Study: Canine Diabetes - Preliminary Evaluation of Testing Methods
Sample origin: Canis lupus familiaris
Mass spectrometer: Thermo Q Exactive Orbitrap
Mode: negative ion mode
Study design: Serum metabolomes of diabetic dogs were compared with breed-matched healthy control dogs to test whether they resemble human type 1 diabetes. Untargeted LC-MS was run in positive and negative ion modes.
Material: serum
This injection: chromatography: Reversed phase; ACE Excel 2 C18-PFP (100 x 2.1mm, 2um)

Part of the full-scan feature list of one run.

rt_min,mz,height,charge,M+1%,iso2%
0.71,520.6053,3.5e5,-,-,-
0.71,622.5428,3.5e5,-,-,-
0.71,580.5601,3.1e5,-,-,-
0.71,404.6857,3.0e5,-,-,-
0.71,134.8654,2.8e5,-,-,-
0.71,694.4780,2.8e5,-,-,-
0.71,190.0385,2.7e5,-,-,-
0.71,674.5119,2.7e5,-,-,-
0.71,591.6702,2.6e5,-,-,-
0.71,286.8428,2.1e5,-,-,-
0.71,852.3812,2.1e5,-,-,-
0.71,736.4630,2.0e5,-,-,-
0.71,647.5301,1.9e5,-,-,-
0.71,508.6227,1.9e5,-,-,-
0.71,634.5238,1.8e5,-,-,-
0.71,464.6418,1.6e5,-,-,-
0.71,627.5349,1.5e5,-,-,-
0.71,510.6206,1.5e5,-,-,-
0.71,651.6269,1.3e5,-,-,-
0.71,271.9771,1.2e5,-,-,-
0.71,475.7531,5.2e5,-,-,-
0.71,228.8133,4.9e5,-,-,-
0.71,272.9919,4.1e5,-,-,-
0.71,554.7661,3.7e5,-,-,-
0.71,332.7506,3.7e5,-,-,-
0.71,390.7092,3.6e5,-,-,-
0.71,140.8726,3.4e5,-,-,-
0.71,170.8549,3.1e5,-,-,-
0.71,274.9889,2.9e5,-,-,-
0.71,670.6846,2.9e5,-,-,-
0.71,176.0096,2.8e5,-,-,-
0.71,533.7117,2.4e5,-,-,-
0.71,550.7746,2.4e5,-,-,-
0.71,471.7594,2.3e5,-,-,-
0.71,672.6801,1.8e5,-,-,-
0.71,419.7915,1.8e5,-,-,-
0.71,452.8273,1.7e5,-,-,-
0.71,614.7223,1.0e5,-,-,-
0.71,216.8331,9.9e4,-,-,-
0.72,332.9470,6.1e5,-,-,-
0.72,301.8765,5.9e5,-,-,-
0.72,438.8493,5.9e5,-,-,-
0.72,413.8007,5.6e5,-,-,-
0.72,494.8110,5.5e5,-,-,-
0.72,473.7550,5.1e5,-,-,-
0.72,434.8544,5.0e5,-,-,-
0.72,330.9488,4.7e5,-,-,-
0.72,322.9320,4.6e5,-,-,-
0.72,496.8070,4.5e5,-,-,-
0.72,292.0590,4.2e5,-,-,-
0.72,492.8133,3.9e5,-,-,-
0.72,79.9566,3.8e5,-,-,-
0.72,243.9181,3.8e5,-,-,-
0.72,552.7691,3.7e5,-,-,-
0.72,380.8900,3.0e5,-,-,-
0.72,148.9437,3.0e5,-,-,-
0.72,307.9124,2.8e5,-,-,-
0.72,444.8818,2.6e5,-,-,-
0.72,289.0209,2.5e5,-,-,-
0.72,309.9093,2.3e5,-,-,-
0.72,446.8797,2.3e5,-,-,-
0.72,231.0095,2.0e5,-,-,-
0.72,231.0632,2.0e5,-,-,-
0.72,196.0147,1.7e5,-,-,-
0.72,204.9059,1.2e5,-,-,-
0.72,376.8963,5.8e5,-,-,-
0.72,338.9633,5.1e5,-,-,-
0.72,249.9534,4.1e5,-,-,-
0.72,211.0792,4.0e5,-,-,-
0.72,128.0354,3.5e5,-,-,-
0.72,264.9729,3.4e5,-,-,-
0.72,148.0616,3.3e5,-,-,-
0.72,197.9397,3.3e5,-,-,-
0.72,170.9939,2.2e5,-,-,-
0.72,185.0034,2.1e5,-,-,-
0.72,357.1033,1.9e5,-,-,-
0.72,250.9929,1.9e5,-,-,-
0.72,386.9228,1.1e5,-,-,-
0.72,328.9646,5.0e5,-,-,-
0.72,146.0590,3.9e5,-,-,-
0.72,214.7107,3.9e5,-,-,-
0.72,350.0167,2.7e5,-,-,-
0.72,343.0140,2.6e5,-,-,-
0.72,125.0067,2.4e5,-,-,-
0.73,157.0141,6.1e5,-,-,-
0.73,285.0545,5.5e5,-,-,-
0.73,283.0010,4.6e5,-,-,-
0.73,341.0163,3.8e5,-,-,-
0.73,182.9501,3.0e5,-,-,-
0.73,216.6933,6.0e5,-,-,-
0.73,189.0037,5.8e5,-,-,-
0.73,130.9986,4.7e5,-,-,-
0.73,219.0145,4.5e5,-,-,-
0.73,99.0085,4.5e5,-,-,-
0.73,127.0036,4.3e5,-,-,-
0.73,146.9936,3.6e5,-,-,-
0.73,204.9995,3.4e5,-,-,-
0.73,186.9886,3.1e5,-,-,-
0.73,233.0240,2.7e5,-,-,-
0.73,326.1290,2.7e5,-,-,-
0.73,393.0811,2.6e5,-,-,-
0.73,111.0086,2.5e5,-,-,-
0.73,234.9991,2.3e5,-,-,-
0.73,249.0207,1.3e5,-,-,-
0.73,130.0147,7.7e4,-,-,-
0.73,207.0149,4.5e5,-,-,-
0.73,215.3701,4.5e5,-,-,-
0.73,205.0353,3.6e5,-,-,-
0.73,261.0767,2.1e5,-,-,-
0.74,237.0253,5.1e5,-,-,-
0.74,132.0301,4.4e5,-,-,-
0.74,247.0229,3.3e5,-,-,-
0.74,157.0085,3.0e5,-,-,-
0.74,219.0443,2.2e5,-,-,-
0.74,162.0403,9.3e4,-,-,-
0.74,205.0520,6.0e5,-,-,-
0.74,141.0194,3.4e5,-,-,-
0.74,118.0271,3.2e5,-,-,-
0.74,160.0381,2.9e5,-,-,-
0.74,258.0426,2.4e5,-,-,-
0.74,275.0534,5.3e5,-,-,-
0.74,365.0901,5.3e5,-,-,-
0.74,150.0229,4.8e5,-,-,-
0.74,239.0413,4.7e5,-,-,-
0.74,167.9973,3.8e5,-,-,-
0.74,261.0369,3.4e5,-,-,-
0.74,187.0376,3.4e5,-,-,-
0.74,198.0251,2.4e5,-,-,-
0.74,125.9908,1.8e5,-,-,-
0.74,152.9957,4.9e5,-,-,-
0.74,555.1550,4.7e5,-,-,-
0.75,547.1696,3.9e5,-,-,-
0.75,100.0163,3.3e5,-,-,-
0.75,403.0827,2.6e5,-,-,-
0.75,409.0803,2.3e5,-,-,-
0.75,81.9778,2.2e5,-,-,-
0.75,305.0548,2.1e5,-,-,-
0.75,110.9756,2.0e5,-,-,-
0.75,382.1046,1.2e5,-,-,-
0.75,267.0357,5.4e5,-,-,-
0.75,251.0410,4.4e5,-,-,-
0.75,381.0851,3.4e5,-,-,-
0.75,196.0549,3.2e5,-,-,-
0.75,140.9863,3.2e5,-,-,-
0.75,84.9507,2.4e5,-,-,-
0.75,554.1596,2.3e5,-,-,-
0.75,449.0307,1.9e5,-,-,-
0.75,275.0219,5.5e5,-,-,-
0.75,383.0996,5.4e5,-,-,-
0.75,410.0993,2.9e5,-,-,-
0.75,379.0695,2.2e5,-,-,-
0.75,263.0180,2.0e5,-,-,-
0.75,94.9804,1.7e5,-,-,-
0.75,293.0318,1.6e5,-,-,-
0.75,250.0937,7.6e4,-,-,-
0.75,321.0273,7.2e4,-,-,-
0.76,351.0737,4.7e5,-,-,-
0.76,457.1011,3.7e5,-,-,-
0.76,177.0024,3.4e5,-,-,-
0.76,176.0056,2.0e5,-,-,-
0.76,144.8695,1.9e5,-,-,-
0.76,313.0415,1.9e5,-,-,-
0.76,258.0849,1.5e5,-,-,-
0.76,138.9707,5.7e5,-,-,-
0.76,350.0305,4.0e5,-,-,-
0.76,170.9969,3.2e5,-,-,-
0.76,352.0279,2.8e5,-,-,-
0.76,252.0660,2.0e5,-,-,-
0.76,114.9842,1.8e5,-,-,-
0.76,158.8924,1.6e5,-,-,-
0.76,447.0317,1.5e5,-,-,-
0.76,204.9795,4.2e5,-,-,-
0.76,321.0634,2.0e5,-,-,-
0.76,335.0233,1.7e5,-,-,-
0.76,503.1428,1.2e5,-,-,-
0.76,176.8172,7.1e4,-,-,-
0.77,257.0540,5.9e5,-,-,-
0.77,256.0596,5.8e5,-,-,-
0.77,223.0958,2.9e5,-,-,-
0.77,297.0735,2.7e5,-,-,-
0.77,166.0180,2.3e5,-,-,-
0.77,166.0436,1.7e5,-,-,-
0.77,225.9864,1.7e5,-,-,-
0.77,207.0318,1.3e5,-,-,-
0.77,302.0065,1.3e5,-,-,-
0.77,407.9894,9.8e4,-,-,-
0.77,354.1515,7.3e4,-,-,-
0.77,232.0147,4.2e5,-,-,-
0.77,202.0123,3.9e5,-,-,-
0.77,234.0662,3.8e5,-,-,-
0.77,166.0346,3.4e5,-,-,-
0.77,187.1200,3.0e5,-,-,-
0.77,258.0558,2.4e5,-,-,-
0.77,146.8668,2.3e5,-,-,-
0.77,393.1195,2.2e5,-,-,-
0.77,117.0362,2.0e5,-,-,-
0.77,307.0474,1.9e5,-,-,-
0.77,172.0730,1.9e5,-,-,-
0.77,157.0619,1.4e5,-,-,-
0.77,309.0639,1.4e5,-,-,-
0.77,275.0922,1.3e5,-,-,-
0.77,369.0860,1.2e5,-,-,-
0.77,167.0125,1.2e5,-,-,-
0.77,157.0271,9.2e4,-,-,-
0.77,156.8953,5.2e5,-,-,-
0.77,204.0041,4.8e5,-,-,-
0.77,254.0143,3.7e5,-,-,-
0.77,256.0129,3.6e5,-,-,-
0.77,293.0713,2.8e5,-,-,-
0.77,175.0851,1.8e5,-,-,-
0.77,178.8154,1.7e5,-,-,-
0.77,206.0017,1.7e5,-,-,-
0.77,347.9640,1.1e5,-,-,-
0.77,171.0413,1.1e5,-,-,-
0.77,184.1089,1.1e5,-,-,-
0.77,343.0893,1.1e5,-,-,-
0.77,279.9554,9.5e4,-,-,-
0.77,378.0877,8.0e4,-,-,-
0.78,71.0131,4.3e5,-,-,-
0.78,221.9974,3.5e5,-,-,-
0.78,346.0908,3.1e5,-,-,-
0.78,187.0190,2.9e5,-,-,-
0.78,307.1151,1.8e5,-,-,-
0.78,152.0233,1.5e5,-,-,-
0.78,247.0405,9.0e4,-,-,-
0.78,166.9245,8.5e4,-,-,-
0.78,168.8573,7.7e4,-,-,-
0.78,283.9677,7.6e4,-,-,-
0.78,290.0060,5.0e5,-,-,-
0.78,349.0938,3.5e5,-,-,-
0.78,143.0463,3.0e5,-,-,-
0.78,304.0478,2.9e5,-,-,-
0.78,332.0653,2.8e5,-,-,-
0.78,216.9539,2.6e5,-,-,-
0.78,116.0464,2.2e5,-,-,-
0.78,223.9944,1.5e5,-,-,-
0.78,370.0977,1.2e5,-,-,-
0.78,218.0782,1.2e5,-,-,-
0.78,349.1841,1.1e5,-,-,-
0.78,344.0241,1.1e5,-,-,-
0.78,303.0519,1.1e5,-,-,-
0.78,243.0170,9.8e4,-,-,-
0.78,221.9507,9.7e4,-,-,-
0.78,290.0283,9.6e4,-,-,-
0.78,250.9468,8.9e4,-,-,-
0.78,429.1249,7.3e4,-,-,-
0.78,194.9855,5.3e5,-,-,-
0.78,286.0658,3.2e5,-,-,-
0.78,377.0853,3.2e5,-,-,-
0.78,136.8774,2.8e5,-,-,-
0.78,269.0630,2.7e5,-,-,-
0.78,333.9789,2.0e5,-,-,-
0.78,371.1127,1.3e5,-,-,-
0.78,140.8724,1.2e5,-,-,-
0.78,253.0491,1.2e5,-,-,-
0.78,379.0835,9.0e4,-,-,-
0.78,294.0175,8.8e4,-,-,-
0.78,310.1254,8.6e4,-,-,-
0.78,371.1657,8.3e4,-,-,-
0.78,283.9880,8.2e4,-,-,-
0.78,381.1627,7.8e4,-,-,-
0.78,294.0004,7.6e4,-,-,-
0.78,273.9384,7.2e4,-,-,-
0.78,248.0215,7.1e4,-,-,-
0.78,250.0572,7.1e4,-,-,-
0.78,252.9435,6.8e4,-,-,-
0.79,264.0835,3.9e5,-,-,-
0.79,193.8156,2.4e5,-,-,-
0.79,116.0352,1.8e5,-,-,-
0.79,204.9055,1.5e5,-,-,-
0.79,366.0570,1.5e5,-,-,-
0.79,258.9233,1.2e5,-,-,-
0.79,206.9023,1.2e5,-,-,-
0.79,198.8398,9.4e4,-,-,-
0.79,190.8962,9.3e4,-,-,-
0.79,212.0235,8.4e4,-,-,-
0.79,293.0496,7.5e4,-,-,-
0.79,272.0674,7.3e4,-,-,-
0.79,201.8021,5.7e5,-,-,-
0.79,164.8360,5.1e5,-,-,-
0.79,245.0430,4.6e5,-,-,-
0.79,333.0589,3.9e5,1,15,31
0.79,154.9189,3.8e5,-,-,-
0.79,247.0070,3.7e5,-,-,-
0.79,74.9613,1.9e5,-,-,-
0.79,324.0950,1.3e5,-,-,-
0.79,241.7578,1.1e5,-,-,-
0.79,196.8425,1.1e5,-,-,-
0.79,269.0154,1.0e5,-,-,-
0.79,90.0273,8.1e4,-,-,-
0.79,308.9309,7.9e4,-,-,-
0.79,302.1012,7.2e4,-,-,-
0.79,120.0125,7.1e4,-,-,-
0.79,225.0251,5.6e5,-,-,-
0.79,271.0673,3.5e5,-,-,-
0.79,158.8467,1.3e5,-,-,-
0.79,216.9390,9.7e4,-,-,-
0.79,132.9464,9.2e4,-,-,-
0.79,203.7989,8.5e4,-,-,-
0.79,148.0252,7.6e4,-,-,-
0.79,283.1051,7.3e4,-,-,-
0.79,134.0126,7.3e4,-,-,-
0.79,172.9702,6.8e4,-,-,-
0.80,266.9811,4.0e5,-,-,-
0.80,212.0331,1.7e5,-,-,-
0.80,196.0283,1.5e5,-,-,-
0.80,236.9618,1.4e5,-,-,-
0.80,250.9717,1.4e5,-,-,-
0.80,154.9281,1.4e5,-,-,-
0.80,485.1295,1.3e5,-,-,-
0.80,252.9693,9.6e4,-,-,-
0.80,196.8112,9.3e4,-,-,-
0.80,344.0753,9.0e4,-,-,-
0.80,355.0881,7.9e4,-,-,-
0.80,487.1281,7.9e4,-,-,-
0.80,274.9511,7.4e4,-,-,-
0.80,223.9872,7.0e4,-,-,-
0.80,198.8885,6.9e4,-,-,-
0.80,112.9990,2.5e5,-,-,-
0.80,102.0557,2.4e5,-,-,-
0.80,149.0091,2.2e5,-,-,-
0.80,188.0315,2.1e5,-,-,-
0.80,112.0153,1.6e5,-,-,-
0.80,398.0935,1.6e5,-,-,-
0.80,238.9605,1.2e5,-,-,-
0.80,272.9537,9.5e4,-,-,-
0.80,121.9440,9.3e4,-,-,-
0.80,304.0784,8.8e4,-,-,-
0.80,202.9693,7.7e4,-,-,-
0.80,370.0481,7.4e4,-,-,-
0.80,214.0388,1.7e5,-,-,-
0.80,256.0244,1.2e5,-,-,-
0.80,155.0214,1.2e5,-,-,-
0.80,368.0512,1.2e5,-,-,-
0.80,351.0577,1.0e5,-,-,-
0.80,118.9518,8.4e4,-,-,-
0.80,76.9584,7.7e4,-,-,-
0.81,140.0100,2.6e5,-,-,-
0.81,156.0294,1.7e5,-,-,-
0.81,216.9927,1.1e5,-,-,-
0.81,220.0318,9.4e4,-,-,-
0.81,702.2936,9.0e4,-,-,-
0.81,427.1714,8.2e4,-,-,-
0.81,194.0101,7.1e4,-,-,-
0.81,97.0040,5.7e5,-,-,-
0.81,119.9471,2.8e5,-,-,-
0.81,89.0108,1.6e5,-,-,-
0.81,173.9653,1.2e5,-,-,-
0.81,312.0908,9.5e4,-,-,-
0.81,136.8628,8.2e4,-,-,-
0.81,266.0519,7.2e4,-,-,-
0.81,115.9989,8.0e4,-,-,-
0.82,310.0776,1.3e5,-,-,-
0.82,170.8710,9.4e4,-,-,-
0.82,297.0463,2.2e5,-,-,-
0.82,89.0091,1.7e5,-,-,-
0.82,178.0397,9.9e4,-,-,-
0.82,300.0394,2.5e5,-,-,-
0.82,84.9507,2.0e5,-,-,-
0.82,228.0642,1.7e5,-,-,-
0.82,263.9800,1.3e5,-,-,-
0.82,310.1145,9.9e4,-,-,-
0.82,347.0747,8.7e4,-,-,-
0.82,387.0407,7.2e4,-,-,-
0.83,82.9537,5.9e5,-,-,-
0.83,184.0745,4.6e5,1,9,31
0.83,189.0880,2.0e5,-,-,-
0.83,253.0573,1.9e5,-,-,-
0.83,253.0198,1.8e5,-,-,-
0.83,163.0614,1.4e5,-,-,-
0.83,170.0573,1.4e5,-,-,-
0.83,149.9866,9.3e4,-,-,-
0.83,180.8995,7.8e4,-,-,-
0.83,194.1033,3.9e5,-,-,-
0.83,134.8655,2.4e5,-,-,-
0.83,152.9863,1.7e5,-,-,-
0.83,193.0238,8.5e4,-,-,-
0.83,290.0550,7.3e4,-,-,-
0.83,78.9853,7.2e4,-,-,-
0.83,157.0117,4.6e5,-,-,-
0.83,114.0196,2.5e5,-,-,-
0.83,166.9245,1.3e5,-,-,-
0.83,175.0721,1.1e5,-,-,-
0.84,235.0095,2.7e5,-,-,-
0.84,264.1099,2.5e5,-,-,-
0.84,340.9736,1.6e5,-,-,-
0.84,89.0750,1.5e5,-,-,-
0.84,162.9772,1.1e5,-,-,-
0.84,218.0069,1.1e5,-,-,-
0.84,131.0099,1.0e5,-,-,-
0.84,173.0077,9.0e4,-,-,-
0.84,338.0775,8.3e4,-,-,-
0.84,344.1019,7.2e4,-,-,-
0.84,180.8811,7.0e4,-,-,-
0.84,164.9271,4.4e5,-,-,-
0.84,318.9917,3.2e5,1,6,-
0.84,216.0101,3.0e5,-,-,-
0.84,237.9923,2.7e5,-,-,-
0.84,273.1206,2.2e5,-,-,-
0.84,132.0667,2.0e5,-,-,-
